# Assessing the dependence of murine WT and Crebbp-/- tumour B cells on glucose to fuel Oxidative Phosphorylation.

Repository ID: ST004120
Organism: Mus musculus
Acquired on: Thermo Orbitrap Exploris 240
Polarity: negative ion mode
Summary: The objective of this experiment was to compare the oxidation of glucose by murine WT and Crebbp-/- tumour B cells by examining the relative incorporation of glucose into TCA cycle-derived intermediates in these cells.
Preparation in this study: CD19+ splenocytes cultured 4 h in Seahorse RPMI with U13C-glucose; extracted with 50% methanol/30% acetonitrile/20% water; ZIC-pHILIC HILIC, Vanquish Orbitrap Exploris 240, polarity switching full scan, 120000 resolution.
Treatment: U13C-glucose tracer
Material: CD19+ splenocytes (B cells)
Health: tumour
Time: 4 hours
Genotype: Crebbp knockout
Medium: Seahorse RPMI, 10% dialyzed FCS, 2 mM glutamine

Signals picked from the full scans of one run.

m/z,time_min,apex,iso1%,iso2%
751.819,9.13,1.1e5,-,-
621.976,9.13,9.6e4,-,-
194.936,9.13,9.3e4,-,-
629.896,9.14,7.8e5,-,-
727.873,9.14,6.1e5,-,-
196.951,9.14,5.0e5,-,-
825.850,9.14,3.0e5,-,-
776.862,9.14,1.4e5,-,-
815.320,9.14,1.1e5,-,-
767.313,9.14,8.9e4,-,-
706.352,9.14,7.8e4,-,-
533.924,9.14,5.4e4,-,-
804.329,9.16,2.3e5,-,-
316.869,9.16,2.0e5,-,-
853.317,9.16,1.6e5,-,-
292.933,9.16,1.3e5,-,-
416.850,9.16,7.3e4,-,-
87.020,9.16,6.1e4,-,-
224.028,9.16,5.6e4,-,-
308.057,9.17,6.4e5,11,8
174.947,9.17,6.0e5,-,-
398.886,9.17,2.5e5,-,-
255.913,9.17,1.0e5,-,-
140.977,9.17,8.3e4,-,-
397.890,9.17,7.3e4,-,-
782.808,9.19,7.8e5,-,-
496.863,9.19,3.0e5,-,-
755.340,9.19,1.7e5,-,-
889.298,9.19,1.5e5,-,-
101.043,9.19,1.2e5,-,-
842.788,9.19,1.2e5,-,-
352.890,9.19,1.1e5,-,-
394.846,9.19,9.6e4,-,-
73.231,9.19,9.3e4,-,-
216.916,9.19,7.3e4,-,-
631.901,9.19,5.0e4,-,-
134.943,9.19,4.5e4,-,-
742.333,9.20,3.9e5,16,-
880.785,9.20,3.7e5,-,-
298.858,9.20,2.5e5,-,-
588.858,9.20,1.5e5,-,-
514.819,9.20,1.2e5,-,-
686.835,9.20,9.7e4,-,-
226.930,9.20,9.6e4,-,-
693.344,9.20,8.9e4,-,-
420.021,9.20,8.7e4,-,-
852.282,9.20,7.0e4,-,-
803.294,9.20,5.7e4,-,-
235.170,9.20,5.0e4,-,-
211.010,9.20,4.7e4,-,-
133.052,9.20,4.4e4,-,-
791.322,9.22,6.3e5,21,-
840.310,9.22,6.0e5,13,-
322.045,9.22,1.9e5,-,-
96.983,9.22,1.6e5,-,-
732.722,9.22,1.5e5,-,-
490.881,9.22,1.5e5,-,-
132.946,9.22,1.3e5,-,-
634.745,9.22,8.8e4,-,-
182.997,9.22,7.4e4,-,-
495.867,9.22,6.3e4,-,-
280.848,9.22,6.2e4,-,-
76.093,9.22,5.1e4,-,-
175.947,9.22,4.7e4,-,-
176.968,9.22,4.4e4,-,-
594.840,9.22,4.1e4,-,-
806.754,9.24,1.9e5,-,-
790.374,9.24,1.0e5,-,-
176.929,9.24,9.1e4,-,-
194.956,9.24,8.3e4,-,-
831.797,9.24,7.9e4,-,-
784.812,9.24,6.7e4,-,-
130.087,9.24,5.0e4,-,-
213.186,9.24,4.8e4,-,-
719.953,9.24,4.8e4,-,-
741.386,9.24,4.6e4,-,-
253.217,9.24,3.8e4,-,-
98.025,9.25,4.4e5,-,-
145.963,9.25,9.9e4,-,-
116.072,9.25,5.0e4,-,-
166.016,9.25,4.3e4,-,-
187.098,9.25,4.2e4,-,-
839.363,9.25,3.7e4,-,-
265.043,9.27,1.4e5,-,-
612.804,9.27,1.1e5,-,-
636.796,9.27,5.1e4,-,-
140.012,9.28,5.3e5,-,-
793.799,9.28,1.0e5,-,-
816.301,9.28,6.6e4,-,-
170.046,9.28,4.2e4,-,-
363.019,9.30,8.7e4,-,-
820.755,9.30,6.7e4,-,-
187.107,9.30,5.6e4,-,-
300.026,9.30,5.3e4,-,-
199.134,9.30,3.8e4,-,-
310.053,9.30,3.8e4,-,-
163.015,9.30,3.8e4,-,-
136.024,9.31,4.5e5,-,-
706.814,9.31,2.5e5,-,-
804.791,9.31,1.7e5,-,-
708.776,9.31,1.3e5,-,-
72.993,9.31,6.4e4,-,-
756.783,9.31,5.4e4,-,-
404.053,9.31,4.8e4,-,-
847.832,9.31,4.2e4,-,-
202.076,9.31,3.8e4,-,-
778.304,9.31,3.7e4,-,-
71.014,9.33,2.5e5,-,-
230.991,9.33,2.5e5,-,-
652.756,9.33,1.5e5,-,-
428.856,9.33,8.8e4,-,-
768.756,9.33,6.4e4,-,-
805.772,9.33,6.0e4,-,-
714.797,9.33,5.0e4,-,-
512.863,9.33,4.7e4,-,-
226.108,9.33,3.9e4,-,-
510.859,9.34,6.9e5,-,-
91.022,9.34,5.5e5,5,-
275.022,9.34,4.8e4,-,-
538.819,9.34,4.7e4,-,-
238.977,9.36,8.9e4,-,-
194.954,9.36,5.8e4,-,-
239.060,9.36,5.3e4,-,-
195.997,9.36,4.3e4,-,-
445.053,9.37,7.5e5,12,-
624.800,9.37,2.5e5,-,-
450.070,9.37,2.0e5,-,-
828.735,9.37,1.1e5,-,-
797.942,9.37,1.0e5,-,-
133.018,9.37,6.5e4,-,-
292.936,9.37,6.4e4,-,-
543.030,9.37,5.3e4,-,-
608.824,9.37,4.9e4,-,-
73.231,9.37,4.4e4,-,-
103.004,9.37,3.9e4,-,-
207.015,9.39,1.6e5,-,-
629.135,9.39,1.2e5,-,-
699.965,9.39,1.2e5,-,-
722.778,9.39,1.0e5,-,-
136.991,9.39,8.8e4,-,-
738.984,9.39,8.2e4,-,-
632.145,9.39,3.8e4,-,-
767.774,9.41,6.6e4,-,-
826.772,9.41,5.2e4,-,-
638.165,9.41,5.1e4,-,-
816.761,9.41,4.6e4,-,-
836.960,9.41,4.5e4,-,-
620.809,9.42,5.2e4,-,-
414.886,9.42,5.0e4,-,-
512.844,9.42,4.8e4,-,-
726.769,9.42,4.5e4,81,-
730.759,9.44,1.3e5,-,-
168.991,9.44,6.5e4,-,-
669.797,9.44,6.0e4,-,-
269.978,9.44,4.1e4,-,-
530.815,9.44,3.9e4,-,-
154.051,9.44,3.7e4,-,-
170.997,9.45,5.3e5,20,-
608.836,9.45,4.1e5,-,-
601.988,9.45,3.7e5,11,-
510.847,9.45,1.8e5,-,-
819.925,9.45,6.8e4,-,-
198.893,9.45,6.5e4,-,-
677.780,9.45,4.9e4,-,-
98.025,9.47,4.0e5,-,-
718.786,9.47,8.3e4,-,-
750.733,9.47,6.0e4,-,-
87.009,9.48,2.5e5,-,-
325.184,9.48,7.2e4,-,-
681.770,9.48,7.2e4,-,-
779.747,9.48,7.0e4,-,-
133.077,9.48,4.7e4,-,-
505.015,9.48,4.6e4,-,-
282.995,9.48,4.6e4,-,-
292.935,9.48,4.5e4,-,-
729.776,9.48,3.8e4,-,-
432.856,9.50,2.9e5,-,-
304.992,9.50,1.7e5,-,-
436.828,9.50,6.9e4,-,-
628.792,9.50,5.9e4,-,-
142.051,9.50,5.4e4,-,-
402.968,9.50,4.5e4,-,-
116.929,9.50,4.4e4,-,-
304.982,9.50,4.2e4,-,-
189.052,9.50,4.1e4,-,-
312.978,9.50,4.0e4,-,-
817.744,9.50,4.0e4,-,-
534.805,9.51,3.1e5,-,-
632.782,9.51,2.9e5,-,-
526.823,9.51,1.6e5,-,-
226.987,9.51,9.5e4,-,-
744.760,9.51,5.3e4,-,-
752.741,9.51,5.1e4,-,-
554.779,9.51,4.9e4,-,-
296.057,9.51,4.8e4,-,-
426.914,9.51,4.7e4,-,-
540.054,9.51,3.8e4,-,-
504.011,9.53,4.2e5,-,-
728.797,9.53,9.5e4,-,-
572.790,9.53,9.4e4,-,-
152.986,9.53,8.9e4,-,-
612.804,9.53,5.3e4,-,-
654.763,9.53,4.5e4,-,-
301.023,9.53,3.9e4,-,-
623.971,9.54,8.9e4,-,-
458.853,9.54,8.7e4,-,-
335.879,9.54,7.2e4,-,-
409.145,9.54,6.9e4,-,-
518.820,9.54,4.4e4,-,-
579.803,9.56,4.8e4,-,-
176.932,9.56,4.8e4,-,-
83.025,9.56,4.1e4,-,-
575.081,9.57,3.2e5,-,-
568.058,9.57,2.9e5,38,-
412.870,9.57,2.0e5,-,-
428.847,9.57,1.4e5,-,-
669.045,9.57,9.0e4,-,-
285.030,9.57,8.1e4,-,-
691.027,9.57,5.5e4,-,-
794.021,9.57,4.9e4,-,-
225.999,9.57,4.0e4,-,-
772.039,9.57,3.8e4,-,-
570.065,9.59,2.3e5,-,-
630.819,9.59,1.5e5,-,-
330.879,9.59,6.8e4,-,-
789.004,9.59,5.7e4,-,-
767.022,9.59,4.6e4,-,-
674.062,9.61,6.4e4,-,-
565.048,9.61,5.9e4,-,-
287.539,9.61,4.5e4,-,-
567.054,9.61,4.1e4,-,-
406.034,9.62,2.6e5,-,-
454.838,9.62,1.5e5,-,-
330.870,9.62,1.4e5,-,-
666.758,9.62,5.1e4,-,-
568.780,9.62,4.3e4,-,-
296.895,9.62,4.2e4,-,-
680.787,9.62,3.9e4,-,-
198.918,9.64,2.4e5,-,-
474.813,9.64,1.0e5,-,-
532.828,9.64,7.3e4,-,-
423.161,9.64,7.1e4,-,-
646.782,9.64,6.3e4,-,-
289.115,9.64,6.1e4,-,-
197.895,9.65,7.7e5,-,-
178.884,9.65,6.5e5,-,-
194.901,9.65,4.0e5,-,-
194.906,9.65,3.6e5,-,-
274.872,9.65,3.3e5,-,-
198.893,9.65,2.0e5,-,-
236.984,9.65,1.0e5,-,-
232.902,9.65,4.6e4,-,-
216.928,9.67,6.4e5,-,-
532.841,9.67,2.1e5,-,-
434.864,9.67,1.5e5,-,-
721.948,9.67,8.5e4,-,-
512.834,9.67,4.3e4,-,-
552.803,9.67,4.1e4,-,-
336.876,9.68,5.9e4,-,-
548.805,9.68,5.3e4,-,-
554.823,9.68,4.3e4,-,-
574.797,9.68,4.2e4,-,-
307.007,9.68,4.1e4,-,-
500.972,9.71,3.9e5,-,-
407.008,9.71,1.1e5,-,-
362.051,9.73,4.3e5,10,-
460.028,9.73,1.4e5,-,-
175.036,9.73,6.0e4,-,-
598.949,9.73,5.4e4,-,-
502.978,9.73,4.9e4,-,-
558.004,9.73,4.5e4,-,-
274.872,9.74,8.0e5,-,-
178.884,9.74,7.2e5,-,-
194.901,9.74,4.7e5,-,-
354.838,9.74,3.5e5,-,-
272.883,9.74,3.1e5,-,-
116.929,9.74,3.1e5,-,-
198.893,9.74,2.7e5,-,-
367.067,9.74,1.3e5,-,-
214.883,9.74,4.4e4,-,-
425.081,9.74,4.0e4,-,-
181.014,9.74,3.7e4,-,-
378.886,9.76,3.8e4,-,-
603.966,9.77,3.6e5,14,-
398.027,9.77,5.0e4,-,-
113.061,9.77,4.7e4,-,-
510.002,9.79,1.4e5,-,-
723.910,9.79,8.5e4,36,-
527.970,9.79,7.7e4,-,-
745.891,9.79,4.9e4,-,-
198.992,9.79,4.7e4,-,-
739.889,9.79,4.5e4,-,-
259.022,9.81,9.3e4,-,-
265.984,9.81,8.9e4,35,-
356.999,9.81,6.9e4,-,-
630.950,9.81,5.5e4,-,-
280.910,9.81,4.0e4,-,-
608.982,9.82,1.6e5,38,-
625.934,9.82,1.4e5,29,-
701.942,9.82,9.5e4,-,-
723.925,9.82,7.1e4,-,-
265.033,9.82,6.4e4,-,-
543.935,9.82,6.0e4,-,-
706.959,9.82,5.2e4,-,-
647.915,9.82,4.5e4,-,-
545.968,9.82,4.5e4,-,-
605.972,9.82,4.1e4,-,-
96.960,9.84,4.7e5,-,-
527.958,9.84,4.0e5,24,14
263.475,9.84,1.7e5,19,-
265.043,9.84,9.2e4,-,-
363.019,9.84,6.0e4,-,-
641.912,9.84,5.3e4,-,-
728.926,9.84,4.0e4,-,-
170.997,9.85,7.1e5,-,-
532.975,9.85,2.2e5,41,13
187.996,9.87,4.8e5,-,-
184.986,9.87,1.9e5,-,-
625.948,9.87,1.6e5,-,-
630.966,9.87,6.0e4,-,-
285.973,9.87,5.6e4,-,-
728.942,9.87,4.0e4,-,-
394.846,9.88,2.8e5,11,8
168.981,9.88,1.9e5,-,-
296.869,9.88,7.7e4,-,-
645.922,9.88,5.0e4,-,-
265.148,9.88,4.4e4,-,-
265.973,9.88,4.0e4,-,-
345.939,9.88,3.9e4,-,-
236.903,9.90,5.2e5,-,-
314.880,9.90,4.8e5,-,-
352.890,9.90,1.8e5,-,-
255.913,9.90,9.5e4,-,-
256.917,9.90,4.4e4,-,-
742.069,9.91,4.0e4,-,-
303.083,9.91,4.0e4,-,-
178.884,9.93,4.7e5,-,-
116.929,9.93,4.5e5,-,-
194.901,9.93,4.2e5,-,-
195.906,9.93,4.1e5,-,-
354.839,9.93,3.0e5,-,-
352.850,9.93,2.4e5,-,-
316.877,9.94,3.9e4,-,-
450.829,9.96,6.8e4,-,-
392.857,9.96,6.0e4,-,-
374.847,9.98,6.5e4,-,-
256.910,9.98,6.3e4,-,-
315.880,9.98,5.4e4,-,-
272.924,9.98,5.3e4,-,-
358.887,9.98,4.6e4,-,-
476.820,9.98,3.8e4,-,-
525.993,9.99,9.7e4,-,-
332.891,9.99,6.7e4,-,-
116.929,10.01,4.5e5,-,-
356.861,10.01,9.6e4,-,-
220.900,10.01,3.8e4,-,-
346.056,10.01,3.7e4,-,-
232.893,10.02,1.1e5,-,-
456.846,10.02,4.6e4,-,-
499.988,10.02,4.4e4,-,-
272.883,10.04,4.1e5,-,-
197.895,10.04,3.8e5,-,-
402.011,10.04,3.4e5,11,-
195.906,10.04,2.7e5,-,-
178.884,10.04,2.2e5,-,-
352.850,10.04,1.9e5,-,-
354.838,10.04,1.7e5,-,-
275.872,10.04,1.2e5,-,-
407.028,10.04,8.9e4,-,-
174.937,10.05,7.8e5,-,-
98.967,10.05,1.3e5,-,-
200.986,10.07,1.2e5,-,-
271.057,10.07,8.8e4,-,-
194.928,10.09,8.1e5,-,-
387.035,10.09,3.9e5,10,-
289.068,10.09,3.3e5,10,-
387.044,10.09,1.5e5,-,-
196.923,10.09,6.7e4,-,-
314.871,10.09,4.9e4,-,-
350.892,10.10,8.3e4,-,-
236.023,10.13,8.5e4,-,-
336.888,10.15,1.5e5,-,-
272.883,10.16,4.6e5,-,-
116.929,10.16,4.5e5,-,-
197.895,10.16,3.3e5,-,-
178.884,10.16,1.9e5,-,-
194.901,10.16,1.3e5,-,-
275.872,10.16,1.3e5,-,-
192.911,10.16,1.2e5,-,-
273.883,10.16,1.1e5,-,-
198.893,10.16,6.9e4,-,-
118.999,10.18,4.0e4,-,-
216.916,10.20,7.0e4,-,-
209.030,10.21,1.9e5,-,-
611.145,10.21,1.1e5,29,-
594.095,10.21,7.1e4,-,-
588.075,10.21,6.1e4,-,-
180.981,10.21,4.7e4,-,-
88.988,10.23,2.6e5,-,-
276.895,10.23,6.6e4,-,-
